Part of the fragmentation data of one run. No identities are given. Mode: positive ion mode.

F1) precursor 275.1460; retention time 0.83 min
TALL (30-100%): [158.0947]
MEDIUM (10-30%): [98.0672, 102.0267]
SHORT (0-10%): [105.0409, 116.0439, 118.0224, 159.0974]

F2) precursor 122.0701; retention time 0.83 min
TALL (30-100%): [77.0070, 79.0230, 95.0202, 103.0261, 105.0167, 105.0417]
MEDIUM (10-30%): [80.0185, 104.0290, 106.0446]
SHORT (0-10%): [78.0026, 96.9843, 106.0196]

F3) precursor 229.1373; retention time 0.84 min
TALL (30-100%): [70.0321, 86.0661, 116.0438]
MEDIUM (10-30%): [69.0370, 84.9982]
SHORT (0-10%): [72.0481, 84.0503, 98.0307, 99.0168, 117.0470, 144.0782, 158.0677, 173.0602, 175.0955]

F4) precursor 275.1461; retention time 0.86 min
TALL (30-100%): [158.0947]
MEDIUM (10-30%): [98.0315, 98.0667, 102.0264, 105.0413, 130.0597]
SHORT (0-10%): [70.0324, 72.0482, 84.0496, 96.0151, 116.0432, 122.0708, 158.0597, 159.0980]

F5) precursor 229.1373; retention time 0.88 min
TALL (30-100%): [70.0327, 86.0659, 116.0435]
SHORT (0-10%): [69.0364, 74.0291, 84.9984, 98.0303, 117.0457, 126.0294, 130.0728, 175.0982]

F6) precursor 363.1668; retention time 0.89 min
TALL (30-100%): [117.0275, 146.0359, 188.0501, 299.0900, 345.0970]
MEDIUM (10-30%): [84.9977, 144.0567, 246.1169, 273.0731]
SHORT (0-10%): [99.0154, 118.0339, 130.0611, 189.0533, 347.1114]

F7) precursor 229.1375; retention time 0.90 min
TALL (30-100%): [86.0660, 116.0438]
MEDIUM (10-30%): [70.0327]
SHORT (0-10%): [69.0369, 72.0494, 84.9968, 98.0300, 117.0452]

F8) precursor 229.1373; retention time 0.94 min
TALL (30-100%): [86.0658, 116.0434]
MEDIUM (10-30%): [70.0328, 72.0483]
SHORT (0-10%): [69.0373, 98.0301, 98.9446, 117.0461, 127.0056, 132.0771, 139.0643]

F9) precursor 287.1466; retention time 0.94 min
TALL (30-100%): [144.0777]
MEDIUM (10-30%): [84.0500, 99.0153]
SHORT (0-10%): [105.0422, 114.0278, 116.0423, 145.0805]

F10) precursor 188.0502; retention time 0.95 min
TALL (30-100%): [115.0271, 118.0383, 143.0484, 146.0358]
MEDIUM (10-30%): [91.0242, 117.0310, 142.0403, 144.0558, 170.0380]
SHORT (0-10%): [116.0324, 119.0415, 145.0594, 147.0389, 155.0366]

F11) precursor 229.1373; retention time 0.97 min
TALL (30-100%): [86.0660, 116.0437]
MEDIUM (10-30%): [70.0324, 72.0482]
SHORT (0-10%): [69.0376, 87.0705, 98.0330, 110.0442, 117.0470, 127.0050]

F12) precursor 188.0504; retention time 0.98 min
TALL (30-100%): [115.0271, 118.0383, 143.0484]
MEDIUM (10-30%): [91.0244, 117.0312, 142.0406, 144.0553, 146.0357]
SHORT (0-10%): [116.0328, 119.0414, 127.0285, 147.0396, 155.0372, 170.0380]

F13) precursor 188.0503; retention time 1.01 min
TALL (30-100%): [115.0272, 118.0381, 143.0486, 146.0364]
MEDIUM (10-30%): [91.0247, 117.0319, 142.0407, 144.0559, 170.0382]
SHORT (0-10%): [116.0328, 119.0407, 127.0289, 145.0566, 155.0387]

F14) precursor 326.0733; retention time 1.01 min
TALL (30-100%): [210.0185, 326.0736]
MEDIUM (10-30%): [117.0274, 213.1034]
SHORT (0-10%): [70.0323, 84.9979, 114.0269, 116.0430, 123.0164, 132.0551, 157.0226, 165.0338, 192.0792, 252.0313]

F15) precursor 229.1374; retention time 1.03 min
TALL (30-100%): [86.0660, 116.0436]
MEDIUM (10-30%): [70.0322]
SHORT (0-10%): [69.0375, 98.0309, 117.0463]

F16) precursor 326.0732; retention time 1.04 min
TALL (30-100%): [210.0186, 326.0726]
MEDIUM (10-30%): [117.0275, 213.1056]
SHORT (0-10%): [70.0336, 84.9984, 86.0657, 105.0424, 116.0431, 132.0544, 157.0243, 192.0800, 252.0341, 308.0626]

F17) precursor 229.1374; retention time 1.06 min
TALL (30-100%): [70.0327, 86.0660, 116.0437]
SHORT (0-10%): [69.0367, 98.0305, 117.0475]

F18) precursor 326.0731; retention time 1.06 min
TALL (30-100%): [210.0185, 326.0730]
MEDIUM (10-30%): [117.0282, 213.1060]
SHORT (0-10%): [70.0331, 84.9970, 105.0421, 110.0412, 116.0435, 192.0685, 214.0516, 217.0992, 252.0301, 308.0647]

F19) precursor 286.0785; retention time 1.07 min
TALL (30-100%): [99.0151]
MEDIUM (10-30%): [114.0275, 144.0776]
SHORT (0-10%): [84.0140, 100.0172, 105.0427, 127.0595, 142.0251]

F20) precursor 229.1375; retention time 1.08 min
TALL (30-100%): [86.0663, 116.0436]
MEDIUM (10-30%): [70.0325]
SHORT (0-10%): [69.0372, 87.0694, 117.0465, 182.0592]

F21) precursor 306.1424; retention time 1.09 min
TALL (30-100%): [117.0279]
MEDIUM (10-30%): [84.9978, 98.0672, 99.0152, 116.0797, 144.0782]
SHORT (0-10%): [88.0095, 118.0324, 260.1338]

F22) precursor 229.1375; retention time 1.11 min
TALL (30-100%): [70.0325, 86.0659, 116.0436]
SHORT (0-10%): [98.9463, 117.0467, 182.0614]

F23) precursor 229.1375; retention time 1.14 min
TALL (30-100%): [86.0659, 116.0436]
MEDIUM (10-30%): [70.0328]
SHORT (0-10%): [117.0472, 182.0598]

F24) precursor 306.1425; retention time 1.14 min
TALL (30-100%): [117.0276]
MEDIUM (10-30%): [84.9980, 98.0672, 99.0154, 116.0799, 144.0778]
SHORT (0-10%): [88.0091, 118.0320, 260.1351]

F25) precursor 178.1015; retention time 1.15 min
TALL (30-100%): [105.0419]
MEDIUM (10-30%): [79.0224, 103.0253]
SHORT (0-10%): [77.0073, 95.0205, 104.0289, 105.0172, 106.0446]

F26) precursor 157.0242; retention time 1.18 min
TALL (30-100%): [98.0305]
MEDIUM (10-30%): [69.0002, 70.0320]
SHORT (0-10%): [72.9030, 84.9980, 97.0353, 105.0157, 115.0249, 130.0378]

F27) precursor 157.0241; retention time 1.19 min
TALL (30-100%): [98.0306]
MEDIUM (10-30%): [70.0327, 97.0363]
SHORT (0-10%): [73.9469, 99.0318]

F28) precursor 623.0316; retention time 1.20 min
TALL (30-100%): [540.0040, 623.0309]
MEDIUM (10-30%): [393.9629, 415.9658, 455.9816, 475.9899, 477.9842, 558.0144]
SHORT (0-10%): [289.9305, 331.9428, 351.9491, 413.9699, 457.9774, 541.0084]

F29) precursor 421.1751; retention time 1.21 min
TALL (30-100%): [117.0275]
MEDIUM (10-30%): [144.0789, 246.1170, 260.1334]
SHORT (0-10%): [84.9986, 86.0660, 98.0691, 99.0148, 118.0304, 130.0626, 230.1232, 242.1243, 261.1367, 421.1703]

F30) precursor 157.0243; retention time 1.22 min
TALL (30-100%): [98.0313]
MEDIUM (10-30%): [69.0013, 70.0329, 97.0358]
SHORT (0-10%): [79.0236, 105.0435, 125.0330]

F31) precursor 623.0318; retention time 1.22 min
TALL (30-100%): [540.0037, 623.0314]
MEDIUM (10-30%): [393.9631, 455.9822, 475.9893, 477.9839, 558.0146]
SHORT (0-10%): [289.9315, 331.9430, 351.9511, 413.9677, 415.9637, 457.9771, 541.0071]

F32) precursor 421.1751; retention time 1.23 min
TALL (30-100%): [117.0277, 260.1343]
MEDIUM (10-30%): [84.9981, 144.0778]
SHORT (0-10%): [98.0682, 99.0152, 118.0323, 130.0627, 132.0404, 136.0374, 162.0532, 192.0838, 242.1224, 246.1192]

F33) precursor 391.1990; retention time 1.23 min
TALL (30-100%): [230.1218]
MEDIUM (10-30%): [212.1098, 307.1525, 355.1742]
SHORT (0-10%): [116.0422, 144.0762, 164.0842, 184.0765, 194.0967, 229.1395, 231.1248, 308.1545, 309.1660, 373.1878]

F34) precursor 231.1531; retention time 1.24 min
TALL (30-100%): [70.0329, 72.0482, 86.0660, 116.0435]
SHORT (0-10%): [73.0512, 87.0687, 98.0331, 117.0445, 127.0068, 132.0753]

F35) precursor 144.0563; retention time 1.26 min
TALL (30-100%): [115.0270, 117.0321, 144.0560]
MEDIUM (10-30%): [91.0248, 116.0324, 128.0260, 142.0401]
SHORT (0-10%): [77.0073, 89.0082, 90.0148, 118.0373, 127.0279, 129.0318, 134.0337]

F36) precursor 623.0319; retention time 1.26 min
TALL (30-100%): [540.0024, 623.0320]
MEDIUM (10-30%): [393.9621, 415.9667, 455.9810, 475.9891, 477.9842, 558.0139]
SHORT (0-10%): [331.9428, 351.9497, 413.9694, 457.9783, 478.9836, 541.0044]

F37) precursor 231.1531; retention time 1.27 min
TALL (30-100%): [70.0320, 72.0483, 86.0658, 116.0437]
SHORT (0-10%): [71.0350, 98.0302, 107.0178, 117.0475, 121.0400, 132.0771, 137.0356, 143.0616, 146.0361, 166.0393]

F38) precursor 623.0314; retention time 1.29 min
TALL (30-100%): [477.9848, 540.0029, 558.0139, 623.0319]
MEDIUM (10-30%): [393.9611, 413.9702, 415.9636, 455.9818, 475.9882]
SHORT (0-10%): [289.9302, 331.9432, 351.9505, 353.9449, 541.0065]

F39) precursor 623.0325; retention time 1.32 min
TALL (30-100%): [477.9844, 540.0035, 623.0310]
MEDIUM (10-30%): [393.9637, 413.9686, 415.9642, 455.9841, 475.9875, 558.0132]
SHORT (0-10%): [287.9348, 331.9421, 351.9485, 457.9774, 541.0079]

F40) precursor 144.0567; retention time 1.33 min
TALL (30-100%): [115.0272, 117.0317, 144.0563]
MEDIUM (10-30%): [91.0241, 116.0328, 127.0293, 128.0268, 142.0413]
SHORT (0-10%): [77.0075, 89.0082, 90.0159, 103.0256, 118.0412, 129.0293]

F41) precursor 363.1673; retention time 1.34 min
TALL (30-100%): [117.0281, 200.1085, 345.0980]
MEDIUM (10-30%): [84.9979, 86.0671, 142.0622, 144.0557, 144.0778, 197.0515, 243.0592, 260.1344, 273.0723, 299.0900, 300.0951]

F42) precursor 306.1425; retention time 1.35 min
TALL (30-100%): [84.9979, 117.0277, 144.0776]
MEDIUM (10-30%): [88.0094, 98.0674, 99.0151]
SHORT (0-10%): [116.0800, 118.0310, 242.1226, 260.1337]

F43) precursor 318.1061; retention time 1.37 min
TALL (30-100%): [112.0119, 144.0559, 168.0433, 200.0354, 226.0532, 300.0967]
MEDIUM (10-30%): [130.0244, 142.0239, 156.0413, 172.0374, 196.0433, 212.0743, 228.0718, 240.0682]

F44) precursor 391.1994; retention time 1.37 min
TALL (30-100%): [230.1215, 307.1512]
MEDIUM (10-30%): [116.0436, 144.0778, 150.0681, 158.0957, 164.0842, 212.1091, 216.1042, 309.1678, 355.1749]
SHORT (0-10%): [117.0273, 231.1256, 248.1346]

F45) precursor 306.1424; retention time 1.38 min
TALL (30-100%): [84.9978, 117.0276, 144.0775]
MEDIUM (10-30%): [88.0091, 99.0150]
SHORT (0-10%): [98.0671, 116.0800, 118.0305, 260.1350]

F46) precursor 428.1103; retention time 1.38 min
TALL (30-100%): [312.0565, 428.1090]
MEDIUM (10-30%): [268.0636, 313.0594]
SHORT (0-10%): [117.0280, 168.0537, 170.0381, 190.0279, 208.0392, 250.0535, 269.0672, 308.0934, 354.0673, 425.2108]

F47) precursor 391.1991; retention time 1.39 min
TALL (30-100%): [230.1216]
MEDIUM (10-30%): [144.0773, 164.0857, 212.1095, 216.1048, 307.1532, 309.1687, 355.1751]
SHORT (0-10%): [116.0433, 150.0674, 229.1370, 231.1227, 248.1331, 356.1785]

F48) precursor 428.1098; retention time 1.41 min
TALL (30-100%): [312.0572, 428.1109]
MEDIUM (10-30%): [268.0639]
SHORT (0-10%): [117.0295, 136.0480, 170.0387, 180.0068, 208.0406, 250.0546, 269.0691, 270.0930, 313.0579, 314.0620, 326.0764]

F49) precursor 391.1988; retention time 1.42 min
TALL (30-100%): [230.1214]
MEDIUM (10-30%): [144.0779, 150.0674, 212.1091, 216.1056, 307.1529, 309.1667, 355.1757]
SHORT (0-10%): [164.0832, 194.0970, 198.0935, 229.1373, 231.1249, 357.1908]

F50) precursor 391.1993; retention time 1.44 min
TALL (30-100%): [144.0773, 230.1215, 307.1528]
MEDIUM (10-30%): [116.0434, 150.0677, 164.0848, 212.1101, 216.1051, 231.1251, 309.1663, 355.1769]
SHORT (0-10%): [86.0668, 248.1335, 308.1556]

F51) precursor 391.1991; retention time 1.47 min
TALL (30-100%): [230.1215]
MEDIUM (10-30%): [116.0436, 144.0770, 150.0687, 164.0851, 194.0983, 212.1092, 216.1057, 231.1233, 307.1516, 309.1681, 355.1774]
SHORT (0-10%): [86.0658, 373.1863]

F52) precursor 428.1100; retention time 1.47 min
TALL (30-100%): [312.0566, 428.1080]
MEDIUM (10-30%): [268.0630, 270.0948]
SHORT (0-10%): [70.0321, 117.0270, 122.0457, 124.0598, 250.0504, 269.0672, 309.1204, 313.0589, 327.1273, 386.2014]

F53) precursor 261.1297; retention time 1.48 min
TALL (30-100%): [142.0408, 170.0384, 188.0502]
MEDIUM (10-30%): [91.0236, 98.0661, 98.9467, 102.0266, 132.0769, 171.0426]
SHORT (0-10%): [84.0501, 145.0491, 160.0522, 172.9878, 201.1023]

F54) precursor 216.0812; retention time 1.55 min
TALL (30-100%): [144.0561]
MEDIUM (10-30%): [143.0494, 145.0595]
SHORT (0-10%): [98.9461, 111.0527, 112.0828, 117.0404, 128.0228, 130.0399, 132.0560, 155.0388, 169.0544, 171.0690]

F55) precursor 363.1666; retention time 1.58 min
TALL (30-100%): [117.0279, 144.0776, 260.1332, 345.0987, 347.1123]
MEDIUM (10-30%): [86.0661, 99.0150, 105.0422, 144.0575, 194.0941, 200.1084, 211.0703, 299.0914, 329.1030]

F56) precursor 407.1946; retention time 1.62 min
TALL (30-100%): [117.0276, 260.1335]
MEDIUM (10-30%): [144.0562]
SHORT (0-10%): [84.9983, 86.0669, 98.0668, 99.0152, 116.0447, 118.0310, 144.0779, 156.0794, 217.0798, 244.0650, 261.1374]

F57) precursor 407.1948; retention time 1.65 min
TALL (30-100%): [117.0276, 260.1335]
MEDIUM (10-30%): [144.0568, 144.0775, 217.0796]
SHORT (0-10%): [84.9978, 98.0684, 99.0145, 118.0323, 172.9894, 242.1219, 244.1001, 245.1317, 261.1405]

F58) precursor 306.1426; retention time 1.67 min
TALL (30-100%): [88.0092, 144.0778]
MEDIUM (10-30%): [84.9979, 99.0151, 260.1334]
SHORT (0-10%): [98.0677, 116.0800, 117.0271, 145.0807, 190.0851, 202.0218]

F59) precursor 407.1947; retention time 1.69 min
TALL (30-100%): [117.0279, 260.1332]
MEDIUM (10-30%): [84.9974, 144.0572, 144.0777]
SHORT (0-10%): [98.0679, 99.0153, 118.0313, 156.0587, 174.0695, 217.0807, 242.1209, 245.1328, 261.1380]

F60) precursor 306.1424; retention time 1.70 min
TALL (30-100%): [88.0089, 144.0781]
MEDIUM (10-30%): [84.9984, 98.0673, 99.0148, 260.1339]
SHORT (0-10%): [89.0123, 98.9460, 102.0278, 116.0796, 130.0393, 145.0815, 190.0854, 202.0251]

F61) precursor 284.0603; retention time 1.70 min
TALL (30-100%): [142.0987, 284.0600]
MEDIUM (10-30%): [70.0327, 116.0437, 127.0611, 144.0794]
SHORT (0-10%): [110.0435, 117.0251, 123.0065, 128.0462, 158.0940, 196.0170, 196.0424, 245.0343]

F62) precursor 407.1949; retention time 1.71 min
TALL (30-100%): [117.0273, 260.1332]
MEDIUM (10-30%): [84.9977, 144.0773, 156.0562]
SHORT (0-10%): [88.0814, 98.0688, 99.0151, 118.0332, 144.0568, 146.0352, 230.0667, 242.1215, 261.1384]

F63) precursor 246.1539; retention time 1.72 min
TALL (30-100%): [84.9976]
MEDIUM (10-30%): [86.0009, 86.0663, 98.9468, 144.0775, 156.0781, 246.1531]
SHORT (0-10%): [84.0484, 105.0391, 119.0576, 120.0558, 135.0547, 156.0418, 187.0755]

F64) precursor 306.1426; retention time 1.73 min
TALL (30-100%): [88.0090, 144.0773]
MEDIUM (10-30%): [98.0661, 99.0149, 145.0808, 260.1318]
SHORT (0-10%): [84.9976, 105.0418, 117.0280, 174.0594, 190.0851, 214.1288, 228.1026, 242.1216]

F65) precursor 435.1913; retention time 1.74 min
TALL (30-100%): [117.0275, 260.1340]
MEDIUM (10-30%): [144.0768]
SHORT (0-10%): [84.9969, 86.0675, 98.0676, 99.0156, 118.0306, 119.0365, 136.0502, 160.0396, 242.1203, 261.1357, 273.1338]

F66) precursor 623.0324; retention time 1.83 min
TALL (30-100%): [477.9851, 540.0034, 623.0311]
MEDIUM (10-30%): [393.9630, 415.9668, 455.9824, 475.9894, 541.0062, 558.0151]
SHORT (0-10%): [291.9274, 331.9413, 351.9497, 395.9597, 413.9702]

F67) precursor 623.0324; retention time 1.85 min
TALL (30-100%): [477.9832, 540.0040, 623.0325]
MEDIUM (10-30%): [393.9622, 413.9698, 415.9645, 455.9824, 475.9883, 558.0128]
SHORT (0-10%): [289.9287, 331.9435, 351.9500, 457.9798, 541.0059]

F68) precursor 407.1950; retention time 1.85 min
TALL (30-100%): [117.0276, 260.1341]
MEDIUM (10-30%): [118.0319, 144.0782]
SHORT (0-10%): [84.9975, 86.0041, 86.0665, 98.9456, 99.0154, 120.0547, 199.0878, 261.1363, 291.1191, 330.1146]

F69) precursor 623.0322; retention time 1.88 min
TALL (30-100%): [477.9832, 540.0031, 623.0317]
MEDIUM (10-30%): [393.9616, 413.9706, 415.9649, 455.9822, 475.9896, 541.0063, 558.0158]
SHORT (0-10%): [289.9287, 331.9433, 351.9498, 457.9796]

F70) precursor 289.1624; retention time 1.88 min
TALL (30-100%): [84.0495, 130.0606, 144.0784]
MEDIUM (10-30%): [157.0240]
SHORT (0-10%): [70.0336, 98.0704, 110.0423, 131.0643, 145.0824, 168.0508, 188.0477]

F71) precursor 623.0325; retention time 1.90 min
TALL (30-100%): [540.0031, 623.0317]
MEDIUM (10-30%): [393.9622, 413.9686, 415.9663, 455.9818, 475.9889, 477.9848, 558.0141]
SHORT (0-10%): [289.9298, 331.9421, 333.9366, 351.9511, 541.0038]

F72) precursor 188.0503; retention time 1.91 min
TALL (30-100%): [115.0277, 118.0384, 142.0412, 143.0478, 146.0356]
MEDIUM (10-30%): [91.0249, 116.0303, 117.0294, 119.0410, 144.0559, 170.0378]
SHORT (0-10%): [103.0232, 128.0232, 171.0391]

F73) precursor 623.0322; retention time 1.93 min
TALL (30-100%): [477.9847, 540.0030, 623.0308]
MEDIUM (10-30%): [393.9638, 415.9653, 455.9806, 475.9908, 558.0146]
SHORT (0-10%): [331.9424, 351.9508, 413.9715, 541.0079]

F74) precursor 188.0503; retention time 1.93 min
TALL (30-100%): [115.0280, 118.0383, 143.0476]
MEDIUM (10-30%): [117.0292, 142.0395, 144.0564, 146.0354, 170.0389]
SHORT (0-10%): [91.0233, 95.0562, 119.0421, 147.0395, 155.0369, 171.0421]

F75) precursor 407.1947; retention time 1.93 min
TALL (30-100%): [117.0281, 144.0774, 260.1348]
MEDIUM (10-30%): [98.0669, 242.1256, 261.1425]
SHORT (0-10%): [84.9974, 99.0144, 118.0292, 145.0809, 170.0407, 199.0855, 228.1088, 319.1725]

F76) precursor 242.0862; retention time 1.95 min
TALL (30-100%): [84.9982, 99.0149]
MEDIUM (10-30%): [86.0664, 98.0319, 153.0791]
SHORT (0-10%): [77.0087, 87.0700, 105.0416, 116.0438, 157.0226, 170.0743, 194.0234, 215.0566]

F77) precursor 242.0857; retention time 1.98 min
TALL (30-100%): [99.0149]
MEDIUM (10-30%): [84.9976, 98.0303]
SHORT (0-10%): [71.0169, 84.0505, 86.0655, 100.0173, 106.0366, 116.0438, 144.0774, 152.0480, 153.0794, 200.0072, 215.0545]

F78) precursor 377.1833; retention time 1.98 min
TALL (30-100%): [117.0276]
MEDIUM (10-30%): [84.9979, 144.0781, 260.1346]
SHORT (0-10%): [86.0662, 98.0668, 99.0153, 116.0444, 118.0324, 136.0514, 196.1134, 214.1253, 261.1345, 339.1801]

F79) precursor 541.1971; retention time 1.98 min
TALL (30-100%): [282.0810]
MEDIUM (10-30%): [166.0251, 283.0850]

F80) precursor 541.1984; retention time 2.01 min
TALL (30-100%): [282.0810]
MEDIUM (10-30%): [166.0253, 283.0845]

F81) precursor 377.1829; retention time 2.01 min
TALL (30-100%): [117.0277, 260.1337]
MEDIUM (10-30%): [84.9973, 144.0779]
SHORT (0-10%): [86.0670, 98.0667, 99.0149, 118.0322, 136.0515, 214.1237, 215.1234, 242.1224, 261.1369, 339.1801]

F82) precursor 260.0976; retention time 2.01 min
TALL (30-100%): [98.0312, 99.0152, 117.0279]
MEDIUM (10-30%): [84.9974]
SHORT (0-10%): [70.0328, 71.0155, 100.0181, 103.0260, 118.0333, 126.0287, 144.0411]

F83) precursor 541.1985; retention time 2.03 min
TALL (30-100%): [282.0809]
MEDIUM (10-30%): [166.0252, 283.0843]

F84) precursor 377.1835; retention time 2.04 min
TALL (30-100%): [117.0275, 260.1341]
MEDIUM (10-30%): [84.9977, 99.0149, 144.0772]
SHORT (0-10%): [86.0673, 98.0674, 118.0316, 136.0520, 214.1236, 215.1200, 242.1217, 261.1386, 339.1808]

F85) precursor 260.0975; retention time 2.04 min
TALL (30-100%): [98.0310, 99.0155, 117.0278]
MEDIUM (10-30%): [84.9978]
SHORT (0-10%): [69.0018, 70.0325, 71.0166, 100.0178, 126.0295, 144.0416]

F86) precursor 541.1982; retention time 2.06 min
TALL (30-100%): [282.0811]
MEDIUM (10-30%): [166.0253, 283.0847]
SHORT (0-10%): [284.0866]

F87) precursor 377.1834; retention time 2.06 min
TALL (30-100%): [117.0275]
MEDIUM (10-30%): [84.9980, 260.1343]
SHORT (0-10%): [86.0653, 98.0680, 99.0152, 116.0440, 118.0314, 136.0497, 144.0767, 214.1260, 215.1216, 261.1361, 339.1822]

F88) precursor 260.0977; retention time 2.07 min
TALL (30-100%): [98.0309, 99.0152, 117.0275]
MEDIUM (10-30%): [84.9981]
SHORT (0-10%): [70.0324, 71.0165, 100.0197, 120.0542, 126.0286, 144.0413]

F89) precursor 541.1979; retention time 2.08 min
TALL (30-100%): [282.0808]
MEDIUM (10-30%): [166.0251, 283.0844]

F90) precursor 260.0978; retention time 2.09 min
TALL (30-100%): [98.0311, 99.0150, 117.0279]
MEDIUM (10-30%): [84.9979]
SHORT (0-10%): [70.0326, 71.0174, 100.0188, 126.0293, 144.0418]

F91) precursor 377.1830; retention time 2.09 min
TALL (30-100%): [117.0277]
MEDIUM (10-30%): [84.9977, 99.0151, 144.0779, 260.1339]
SHORT (0-10%): [86.0673, 98.0678, 113.0432, 118.0315, 159.0534, 196.1138, 214.1250, 221.0839, 339.1800]

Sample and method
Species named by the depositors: Several mushrooms species
Acquired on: impact HD
Sample: extract: methanol; material: mushroom fruiting body tissue; setting: wild collected, mushroom festival, rural
Dataset: Mount Pisgah Mushrooms 2019 Samples
